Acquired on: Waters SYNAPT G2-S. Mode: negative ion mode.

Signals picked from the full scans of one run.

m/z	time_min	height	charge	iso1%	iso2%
397.369	14.11	4.1e2	-	-	-
654.577	14.11	3.1e2	-	-	-
630.560	14.11	2.9e2	-	-	-
641.628	14.16	5.7e2	-	-	-
789.609	14.16	5.2e2	-	-	-
218.982	14.16	4.6e2	-	-	-
701.608	14.16	4.3e2	-	-	-
809.630	14.16	4.1e2	-	-	-
565.519	14.16	3.6e2	-	-	-
114.989	14.16	3.4e2	-	-	-
243.196	14.16	2.8e2	-	-	-
740.642	14.21	1.3e3	1	51	-
724.581	14.21	9.3e2	-	-	-
730.612	14.21	7.1e2	1	49	-
481.427	14.21	6.0e2	1	44	-
453.395	14.21	5.2e2	-	-	-
808.626	14.21	4.8e2	-	-	-
668.519	14.21	4.6e2	-	-	-
599.508	14.21	3.7e2	-	-	-
509.458	14.21	3.3e2	-	-	-
714.625	14.26	1.2e3	1	36	-
693.534	14.26	5.2e2	-	-	-
682.599	14.26	5.2e2	-	-	-
782.612	14.26	5.0e2	-	-	-
721.557	14.26	3.2e2	-	-	-
600.531	14.26	3.0e2	-	-	-
672.574	14.26	3.0e2	-	-	-
790.629	14.26	2.8e2	-	-	-
640.625	14.31	1.3e3	-	-	-
681.531	14.31	1.3e3	1	51	-
571.497	14.31	2.9e2	-	-	-
735.577	14.31	2.9e2	-	-	-
275.166	14.36	3.1e2	-	-	-
581.527	14.42	1.4e3	1	42	-
751.610	14.42	8.3e2	-	-	-
397.226	14.42	5.6e2	-	-	-
467.411	14.42	5.3e2	-	-	-
654.602	14.42	4.4e2	-	-	-
529.426	14.42	4.0e2	-	-	-
572.433	14.42	3.2e2	-	-	-
